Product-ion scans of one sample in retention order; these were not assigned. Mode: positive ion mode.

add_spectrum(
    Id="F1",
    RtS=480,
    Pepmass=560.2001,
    mz=[135.079, 162.127, 163.110, 197.081, 206.124, 217.109, 236.127, 254.136, 276.126, 303.160, 339.142, 386.235, 388.244, 446.253, 448.264, 500.367, 501.373, 558.378],
    y=[42, 37, 44, 59, 27, 25, 42, 40, 55, 31, 26, 27, 66, 36, 55, 100, 29, 52]
)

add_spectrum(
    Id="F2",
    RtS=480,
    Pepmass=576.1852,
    mz=[107.964, 123.098, 125.055, 184.034, 214.110, 295.311, 307.107, 337.933, 353.141, 371.165, 416.318, 459.324, 508.362, 521.922, 552.859, 559.378, 573.380, 574.424],
    y=[49, 83, 77, 61, 69, 52, 47, 49, 49, 53, 53, 56, 56, 60, 71, 51, 100, 60]
)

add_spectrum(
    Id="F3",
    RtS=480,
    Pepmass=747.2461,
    mz=[147.081, 205.085, 233.083, 251.090, 252.094, 252.882, 317.169, 523.232, 575.350, 576.351, 631.419, 635.380, 687.484, 693.346, 709.378, 710.381, 711.381, 745.534],
    y=[20, 21, 22, 52, 20, 12, 13, 16, 12, 14, 19, 14, 26, 31, 100, 36, 15, 20]
)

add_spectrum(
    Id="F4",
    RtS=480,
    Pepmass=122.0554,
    mz=[106.066, 107.074, 108.934],
    y=[45, 100, 5]
)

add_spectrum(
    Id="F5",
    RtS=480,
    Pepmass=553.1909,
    mz=[129.990, 143.086, 166.978, 172.103, 283.264, 283.810, 298.343, 340.161, 358.156, 448.983, 500.281, 506.255, 513.342, 532.947, 551.359, 551.393, 551.455, 551.626],
    y=[51, 44, 38, 39, 38, 45, 39, 40, 39, 44, 38, 38, 38, 45, 45, 38, 42, 100]
)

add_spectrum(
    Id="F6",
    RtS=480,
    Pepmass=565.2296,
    mz=[109.102, 164.120, 197.081, 208.139, 210.985, 241.129, 256.150, 275.873, 282.305, 284.260, 346.797, 432.352, 528.321, 534.768, 534.837, 561.404, 562.406, 563.371],
    y=[14, 18, 32, 13, 13, 14, 14, 15, 15, 14, 14, 13, 17, 14, 13, 14, 24, 100]
)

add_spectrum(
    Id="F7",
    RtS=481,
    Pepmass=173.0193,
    mz=[117.057, 117.074, 156.082, 159.096, 160.099],
    y=[39, 46, 100, 73, 36]
)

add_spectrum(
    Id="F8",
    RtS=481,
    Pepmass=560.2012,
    mz=[130.083, 145.102, 163.108, 191.115, 219.093, 236.129, 254.151, 292.779, 305.179, 336.142, 341.271, 388.250, 393.295, 473.356, 477.315, 494.551, 500.380, 558.379],
    y=[42, 66, 97, 67, 42, 90, 49, 42, 52, 60, 54, 100, 44, 45, 48, 45, 79, 57]
)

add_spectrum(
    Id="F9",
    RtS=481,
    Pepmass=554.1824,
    mz=[100.899, 129.986, 216.098, 234.945, 252.883, 303.144, 311.285, 332.025, 391.278, 408.811, 443.287, 518.840, 539.159, 539.233, 550.620, 551.886, 552.629, 554.180],
    y=[70, 61, 56, 56, 56, 53, 90, 71, 100, 58, 53, 59, 53, 65, 99, 54, 89, 65]
)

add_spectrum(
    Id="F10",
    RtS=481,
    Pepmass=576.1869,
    mz=[125.940, 131.915, 184.889, 221.148, 235.119, 279.262, 283.254, 287.141, 303.050, 336.818, 341.142, 371.162, 450.414, 546.369, 553.009, 574.331, 574.391, 574.549],
    y=[61, 64, 81, 75, 95, 71, 61, 68, 76, 64, 63, 92, 69, 64, 63, 78, 100, 80]
)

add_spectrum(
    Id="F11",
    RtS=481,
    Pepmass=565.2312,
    mz=[163.094, 164.028, 179.068, 180.074, 226.953, 239.092, 240.956, 282.291, 284.294, 390.231, 522.105, 532.360, 562.358, 562.405, 562.447, 562.877, 563.369, 563.675],
    y=[14, 17, 27, 15, 20, 19, 14, 20, 14, 14, 16, 15, 14, 36, 14, 14, 100, 17]
)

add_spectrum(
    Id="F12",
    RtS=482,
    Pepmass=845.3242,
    mz=[159.078, 161.105, 189.099, 203.090, 205.078, 251.076, 251.098, 279.084, 382.076, 476.332, 561.340, 589.374, 620.289, 673.468, 733.479, 783.552, 842.636, 843.601],
    y=[51, 61, 69, 50, 55, 49, 59, 98, 50, 51, 67, 59, 58, 72, 100, 69, 74, 93]
)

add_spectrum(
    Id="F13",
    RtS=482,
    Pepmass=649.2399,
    mz=[172.111, 177.082, 185.089, 190.113, 213.081, 220.175, 251.054, 305.185, 327.219, 359.272, 365.976, 437.195, 536.306, 554.349, 561.386, 575.880, 640.610, 647.443],
    y=[41, 44, 45, 36, 40, 39, 39, 43, 42, 44, 40, 52, 40, 41, 38, 48, 38, 100]
)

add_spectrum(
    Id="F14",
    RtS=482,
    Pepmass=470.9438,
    mz=[116.053, 117.031, 121.100, 125.063, 129.987, 153.014, 172.116, 173.118, 174.114, 221.059, 232.083, 268.021, 360.215, 362.227, 363.221, 368.360, 373.304, 469.359],
    y=[88, 15, 24, 22, 34, 16, 100, 33, 18, 17, 17, 17, 17, 22, 15, 17, 18, 16]
)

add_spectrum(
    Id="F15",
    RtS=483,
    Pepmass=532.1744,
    mz=[123.940, 128.957, 158.975, 172.098, 193.024, 203.113, 245.160, 329.248, 382.298, 441.412, 477.387, 480.790, 488.316, 497.303, 497.822, 529.368, 529.406, 532.180],
    y=[40, 46, 44, 57, 45, 52, 43, 41, 47, 63, 43, 40, 45, 51, 52, 71, 100, 65]
)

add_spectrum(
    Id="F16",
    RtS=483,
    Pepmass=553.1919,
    mz=[139.096, 166.089, 185.054, 196.996, 236.136, 279.161, 281.001, 298.346, 391.275, 403.228, 438.227, 482.267, 550.626, 551.040, 551.317, 551.353, 551.382, 551.636],
    y=[33, 44, 31, 32, 58, 62, 39, 32, 100, 43, 42, 45, 87, 64, 33, 34, 44, 44]
)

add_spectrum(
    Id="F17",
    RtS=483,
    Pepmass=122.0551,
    mz=[106.066, 106.109, 107.073, 107.122, 108.076, 109.071],
    y=[56, 5, 100, 5, 16, 12]
)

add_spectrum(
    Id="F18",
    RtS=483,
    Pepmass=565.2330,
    mz=[152.102, 158.965, 173.073, 184.886, 226.947, 241.110, 331.231, 358.152, 420.217, 503.320, 532.345, 532.451, 532.849, 533.364, 561.593, 562.384, 562.878, 563.377],
    y=[16, 15, 17, 19, 37, 15, 15, 15, 14, 20, 33, 15, 28, 16, 17, 16, 18, 100]
)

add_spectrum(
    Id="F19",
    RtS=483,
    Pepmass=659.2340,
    mz=[192.944, 222.244, 223.150, 243.083, 269.151, 311.025, 321.248, 354.224, 376.182, 418.264, 446.267, 487.310, 547.341, 575.392, 599.437, 600.448, 617.444, 657.492],
    y=[72, 67, 60, 64, 84, 64, 67, 61, 64, 68, 73, 75, 93, 64, 100, 91, 68, 71]
)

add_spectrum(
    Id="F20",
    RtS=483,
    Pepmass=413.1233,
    mz=[155.997, 164.944, 185.100, 189.019, 197.944, 253.184, 256.013, 257.241, 259.948, 264.985, 273.252, 284.008, 301.139, 371.153, 373.177, 400.245, 410.466, 411.342],
    y=[34, 49, 38, 36, 56, 38, 37, 32, 39, 38, 54, 41, 100, 40, 30, 29, 25, 36]
)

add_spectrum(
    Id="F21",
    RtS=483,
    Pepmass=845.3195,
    mz=[179.119, 205.099, 207.102, 218.916, 237.106, 243.067, 277.175, 279.083, 297.100, 305.160, 308.815, 439.228, 674.492, 764.545, 783.515, 783.558, 784.646, 843.613],
    y=[47, 53, 72, 47, 56, 45, 46, 79, 46, 47, 51, 78, 58, 55, 47, 53, 51, 100]
)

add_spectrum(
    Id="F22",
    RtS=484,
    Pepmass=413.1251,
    mz=[107.970, 151.087, 153.002, 169.106, 171.016, 171.983, 189.017, 190.021, 191.028, 253.076, 260.109, 297.273, 301.144, 302.136, 312.160, 335.249, 398.165, 405.157],
    y=[45, 25, 24, 25, 29, 22, 40, 30, 23, 28, 29, 25, 100, 23, 26, 29, 23, 23]
)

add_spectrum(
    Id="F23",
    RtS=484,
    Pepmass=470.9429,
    mz=[116.053, 128.138, 157.081, 172.117, 173.119, 200.126, 201.878, 249.065, 250.065, 277.144, 286.048, 301.129, 305.125, 339.010, 361.187, 361.206, 362.220, 414.184],
    y=[25, 12, 8, 100, 16, 7, 8, 12, 7, 7, 9, 7, 12, 8, 13, 13, 7, 7]
)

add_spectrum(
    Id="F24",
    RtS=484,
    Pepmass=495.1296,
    mz=[108.078, 133.101, 158.956, 159.090, 173.126, 177.874, 197.894, 214.093, 262.861, 290.298, 338.076, 383.719, 404.248, 413.248, 432.488, 460.899, 482.865, 493.397],
    y=[75, 56, 71, 95, 85, 90, 69, 80, 69, 66, 68, 66, 76, 58, 95, 76, 59, 100]
)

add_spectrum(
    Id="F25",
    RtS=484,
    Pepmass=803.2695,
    mz=[171.005, 189.019, 301.141, 302.148, 413.265, 414.269, 415.277],
    y=[5, 4, 14, 8, 100, 25, 6]
)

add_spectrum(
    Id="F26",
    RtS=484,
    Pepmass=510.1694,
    mz=[121.991, 122.098, 141.049, 144.076, 184.889, 198.132, 355.141, 371.157, 389.979, 413.270, 414.294, 423.201, 441.332, 473.304, 479.246, 500.379, 507.303, 507.334],
    y=[38, 100, 38, 48, 44, 35, 32, 45, 36, 41, 36, 41, 34, 37, 42, 38, 31, 37]
)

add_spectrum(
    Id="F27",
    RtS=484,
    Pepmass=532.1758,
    mz=[105.008, 130.153, 158.972, 175.952, 185.886, 222.954, 305.117, 312.287, 329.224, 384.753, 391.308, 469.342, 495.300, 495.381, 529.373, 529.416, 530.363, 530.412],
    y=[53, 43, 41, 39, 52, 37, 39, 48, 45, 38, 40, 42, 100, 40, 46, 76, 41, 50]
)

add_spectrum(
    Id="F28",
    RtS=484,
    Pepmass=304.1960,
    mz=[189.203, 212.235, 215.844, 224.168, 244.099, 275.166, 293.099],
    y=[5, 100, 26, 35, 44, 35, 43]
)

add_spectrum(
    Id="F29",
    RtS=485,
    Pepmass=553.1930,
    mz=[119.960, 158.957, 197.971, 214.964, 217.041, 226.834, 244.117, 298.348, 325.184, 391.292, 399.234, 415.271, 415.299, 512.296, 519.334, 550.625, 551.352, 551.461],
    y=[31, 32, 38, 31, 30, 32, 30, 47, 31, 29, 32, 35, 41, 30, 33, 100, 68, 39]
)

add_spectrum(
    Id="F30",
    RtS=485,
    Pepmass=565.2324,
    mz=[121.041, 158.968, 173.078, 226.947, 251.013, 253.878, 282.285, 289.150, 358.823, 389.177, 398.069, 414.496, 489.330, 495.295, 532.356, 532.861, 562.366, 563.373],
    y=[19, 33, 76, 52, 21, 19, 18, 19, 22, 24, 18, 21, 19, 31, 61, 25, 26, 100]
)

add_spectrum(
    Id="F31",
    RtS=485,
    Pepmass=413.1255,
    mz=[116.053, 137.008, 171.001, 171.999, 172.116, 189.018, 227.143, 253.139, 262.986, 284.864, 301.036, 301.141, 302.143, 303.147, 325.267, 358.438, 373.157, 411.192],
    y=[13, 24, 17, 21, 16, 100, 28, 18, 14, 16, 23, 90, 16, 21, 20, 23, 22, 20]
)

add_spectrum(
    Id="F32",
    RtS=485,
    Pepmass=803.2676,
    mz=[189.017, 301.141, 413.266, 414.269],
    y=[6, 13, 100, 27]
)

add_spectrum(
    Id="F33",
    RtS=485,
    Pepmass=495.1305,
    mz=[109.081, 121.096, 129.981, 180.092, 244.789, 277.800, 285.039, 288.858, 302.142, 306.127, 312.107, 357.147, 371.149, 399.214, 438.844, 444.159, 493.250, 493.304],
    y=[84, 70, 67, 68, 67, 72, 95, 86, 84, 89, 77, 100, 68, 84, 100, 68, 93, 89]
)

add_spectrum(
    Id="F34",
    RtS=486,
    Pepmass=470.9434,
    mz=[116.053, 118.048, 128.143, 170.104, 172.115, 176.013, 232.954, 249.067, 271.025, 286.034, 288.044, 305.125, 361.192, 413.261, 436.100, 469.301, 469.350, 469.422],
    y=[42, 17, 9, 10, 100, 11, 9, 18, 9, 11, 9, 13, 15, 10, 9, 9, 17, 13]
)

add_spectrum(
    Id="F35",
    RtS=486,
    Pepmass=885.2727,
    mz=[129.152, 172.119, 174.106, 189.970, 226.952, 300.363, 302.154, 401.192, 413.265, 414.269, 439.094, 473.107, 474.083, 495.130, 495.299, 496.295, 497.304, 566.418],
    y=[8, 7, 8, 7, 11, 7, 7, 8, 17, 7, 7, 14, 8, 8, 100, 35, 11, 7]
)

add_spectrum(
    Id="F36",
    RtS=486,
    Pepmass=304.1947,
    mz=[107.972, 112.040, 212.235, 213.237, 214.267, 241.231, 247.049, 275.143, 289.180, 302.136, 302.184],
    y=[40, 85, 100, 40, 59, 56, 41, 62, 71, 21, 21]
)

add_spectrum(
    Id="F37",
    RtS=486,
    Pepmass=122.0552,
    mz=[104.050, 106.065, 107.072, 107.895, 108.064, 108.078, 120.075],
    y=[50, 100, 90, 20, 54, 48, 48]
)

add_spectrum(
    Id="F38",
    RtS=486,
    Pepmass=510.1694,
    mz=[110.079, 122.096, 123.102, 172.118, 173.120, 178.076, 276.783, 324.854, 350.014, 381.803, 395.275, 408.770, 413.270, 473.105, 476.292, 499.395, 508.335, 508.568],
    y=[64, 100, 77, 77, 62, 49, 58, 52, 51, 53, 53, 56, 60, 66, 55, 58, 75, 59]
)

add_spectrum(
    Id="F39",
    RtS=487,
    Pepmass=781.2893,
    mz=[171.006, 177.020, 189.014, 204.992, 242.918, 301.136, 302.152, 390.898, 391.280, 392.284, 413.022, 413.266, 414.270, 697.496, 724.829, 744.502, 744.850, 779.492],
    y=[5, 4, 5, 5, 5, 7, 9, 5, 55, 23, 5, 100, 23, 5, 7, 5, 6, 7]
)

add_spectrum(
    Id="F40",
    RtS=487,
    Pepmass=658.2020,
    mz=[200.142, 219.143, 228.143, 246.150, 252.874, 256.133, 274.137, 292.159, 293.165, 310.171, 314.132, 426.265, 486.284, 489.319, 546.303, 598.412, 599.412, 656.410],
    y=[69, 96, 36, 72, 49, 76, 54, 100, 43, 62, 50, 59, 38, 54, 55, 51, 45, 40]
)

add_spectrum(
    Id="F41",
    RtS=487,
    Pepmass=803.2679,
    mz=[107.972, 151.129, 184.888, 192.132, 226.951, 227.074, 230.920, 252.886, 301.138, 391.272, 403.016, 413.260, 414.265, 500.369, 574.384, 583.872, 659.459, 745.480],
    y=[10, 12, 16, 10, 12, 20, 11, 10, 20, 11, 14, 100, 28, 11, 11, 12, 10, 14]
)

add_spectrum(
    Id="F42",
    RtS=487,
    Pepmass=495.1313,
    mz=[108.073, 109.075, 130.156, 137.096, 173.115, 199.133, 201.855, 204.852, 215.087, 226.936, 226.955, 273.152, 287.827, 298.273, 427.304, 428.210, 477.265, 492.383],
    y=[71, 75, 82, 96, 61, 78, 94, 94, 88, 90, 78, 100, 82, 92, 71, 65, 80, 88]
)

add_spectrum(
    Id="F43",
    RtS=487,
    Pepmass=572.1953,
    mz=[157.109, 172.913, 202.125, 220.127, 230.117, 248.128, 266.137, 270.216, 317.164, 330.123, 348.136, 349.146, 386.190, 391.272, 400.243, 460.268, 512.362, 569.334],
    y=[16, 16, 40, 22, 19, 70, 100, 15, 33, 22, 28, 21, 18, 18, 33, 24, 42, 18]
)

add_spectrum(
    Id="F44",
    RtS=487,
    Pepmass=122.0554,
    mz=[105.055, 105.088, 106.063, 107.071, 108.071, 109.971, 120.085],
    y=[43, 13, 100, 76, 68, 25, 39]
)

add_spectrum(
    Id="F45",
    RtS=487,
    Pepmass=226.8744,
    mz=[98.959, 114.962, 115.959, 126.969, 157.080, 170.088, 181.084, 183.090, 197.107, 198.112, 210.113, 214.090],
    y=[37, 49, 30, 54, 14, 20, 21, 100, 33, 42, 32, 17]
)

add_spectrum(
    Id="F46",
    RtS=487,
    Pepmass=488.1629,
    mz=[122.050, 129.978, 157.115, 158.967, 173.133, 175.121, 197.980, 214.967, 263.112, 267.794, 283.817, 317.159, 322.365, 347.108, 456.367, 485.285, 485.316, 486.386],
    y=[80, 90, 80, 92, 86, 84, 80, 76, 67, 71, 73, 88, 71, 88, 100, 84, 73, 69]
)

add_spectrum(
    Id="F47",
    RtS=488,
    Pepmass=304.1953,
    mz=[212.237, 213.234, 213.993, 222.861, 222.971, 225.941, 247.146, 291.139, 302.261],
    y=[100, 21, 5, 19, 14, 18, 16, 17, 25]
)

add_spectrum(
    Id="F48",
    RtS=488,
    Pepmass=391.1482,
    mz=[121.028, 127.111, 149.022, 149.859, 150.118, 153.002, 155.074, 165.090, 174.130, 184.886, 264.146, 275.236, 279.153, 280.104, 330.225, 334.048, 335.151, 335.384],
    y=[6, 16, 100, 9, 6, 16, 15, 16, 17, 19, 8, 6, 28, 9, 12, 13, 12, 7]
)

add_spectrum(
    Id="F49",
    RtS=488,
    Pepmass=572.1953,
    mz=[147.121, 174.123, 175.111, 202.124, 204.130, 205.158, 220.138, 248.128, 249.127, 266.137, 288.121, 348.134, 400.243, 401.246, 460.264, 461.272, 512.369, 513.377],
    y=[18, 16, 29, 47, 16, 17, 24, 100, 20, 56, 40, 17, 78, 24, 45, 31, 47, 26]
)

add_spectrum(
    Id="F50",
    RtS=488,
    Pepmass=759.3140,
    mz=[116.843, 150.975, 153.939, 167.034, 171.045, 231.083, 263.962, 268.858, 279.155, 306.148, 329.247, 337.019, 391.281, 392.285, 533.071, 756.462, 757.489, 757.524],
    y=[6, 6, 6, 6, 6, 6, 6, 8, 7, 6, 7, 6, 100, 35, 7, 10, 11, 9]
)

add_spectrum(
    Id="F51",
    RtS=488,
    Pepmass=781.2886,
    mz=[129.989, 131.047, 135.111, 158.965, 177.087, 183.045, 301.136, 391.025, 391.282, 391.363, 392.276, 413.263, 414.201, 414.268, 437.170, 721.560, 778.574, 779.507],
    y=[19, 19, 24, 26, 19, 22, 35, 19, 100, 20, 19, 97, 19, 33, 20, 20, 28, 23]
)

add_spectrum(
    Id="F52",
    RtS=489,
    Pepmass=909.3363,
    mz=[195.964, 200.943, 226.949, 232.902, 333.154, 391.270, 470.762, 493.104, 507.142, 537.146, 537.384, 553.313, 638.118, 726.685, 823.517, 870.529, 889.457, 906.616],
    y=[83, 77, 64, 75, 77, 75, 80, 66, 69, 66, 75, 70, 78, 83, 77, 64, 98, 100]
)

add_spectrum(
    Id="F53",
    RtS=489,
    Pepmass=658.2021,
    mz=[107.969, 109.077, 134.072, 160.111, 184.899, 228.142, 230.137, 293.160, 315.153, 364.896, 376.220, 422.301, 424.270, 433.233, 486.287, 544.863, 598.401, 655.810],
    y=[42, 47, 49, 49, 39, 100, 47, 63, 47, 41, 54, 43, 41, 40, 53, 43, 46, 48]
)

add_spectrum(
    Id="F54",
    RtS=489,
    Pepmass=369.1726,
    mz=[95.084, 99.045, 100.043, 100.123, 127.059, 145.007, 151.178, 184.877, 185.891, 213.773, 214.174, 247.156, 280.258, 282.267, 322.766, 324.328, 325.328, 366.323],
    y=[68, 100, 49, 49, 78, 75, 78, 32, 60, 46, 44, 57, 52, 68, 94, 51, 79, 57]
)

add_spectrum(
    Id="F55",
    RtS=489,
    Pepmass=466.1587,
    mz=[125.940, 148.113, 149.144, 173.999, 175.952, 183.945, 184.886, 194.121, 204.113, 224.153, 312.931, 392.273, 407.207, 409.250, 427.297, 463.305, 463.402, 464.294],
    y=[54, 51, 68, 56, 44, 53, 44, 100, 54, 71, 40, 51, 50, 38, 39, 35, 35, 43]
)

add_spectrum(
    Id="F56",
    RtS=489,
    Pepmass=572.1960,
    mz=[119.050, 175.112, 175.130, 184.886, 202.123, 203.126, 220.130, 221.127, 230.120, 248.128, 266.140, 288.122, 400.245, 401.249, 460.272, 461.273, 512.374, 513.378],
    y=[24, 37, 28, 27, 45, 31, 25, 24, 28, 100, 56, 49, 33, 25, 69, 48, 48, 35]
)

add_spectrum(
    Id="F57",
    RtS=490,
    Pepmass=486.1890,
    mz=[99.011, 122.108, 123.093, 212.262, 218.078, 218.895, 218.993, 235.116, 262.105, 323.890, 369.231, 370.824, 371.207, 374.225, 375.240, 389.951, 443.241, 483.280],
    y=[27, 24, 23, 23, 27, 25, 31, 20, 24, 25, 30, 24, 23, 100, 60, 28, 23, 25]
)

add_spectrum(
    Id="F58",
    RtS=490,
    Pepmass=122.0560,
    mz=[101.998, 106.068, 106.121, 106.934, 107.070],
    y=[43, 100, 36, 28, 34]
)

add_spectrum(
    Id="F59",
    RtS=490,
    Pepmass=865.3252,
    mz=[129.981, 135.004, 216.915, 226.950, 240.227, 270.705, 270.980, 284.049, 357.162, 382.294, 388.834, 403.217, 434.257, 479.416, 659.082, 690.446, 722.512, 740.117],
    y=[62, 61, 59, 99, 64, 65, 84, 67, 100, 62, 67, 71, 64, 71, 62, 62, 61, 65]
)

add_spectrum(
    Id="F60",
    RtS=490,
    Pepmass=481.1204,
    mz=[109.102, 125.064, 148.108, 149.071, 157.081, 167.109, 169.047, 213.124, 222.111, 241.126, 246.102, 284.811, 287.022, 303.098, 324.754, 357.147, 389.174, 419.223],
    y=[88, 82, 68, 76, 78, 86, 64, 66, 86, 100, 74, 66, 62, 68, 72, 64, 64, 68]
)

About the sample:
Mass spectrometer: maXis
Preparation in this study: Compounds diluted from 10 mM DMSO stock into methanol to 10 µM; Kinetex C18 column, 7 min water-acetonitrile gradient with 0.1% formic acid, Bruker maXis qTOF, positive ESI, data-dependent MS/MS.
Run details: method: Bruker maXis qTOF, C18, positive ESI, data-dependent MS/MS; extract: methanol; run type: standard; material: N-methyl-metacryloyl-lupinine
Project: Pretwick Phytochemical Library (NIH)
Repository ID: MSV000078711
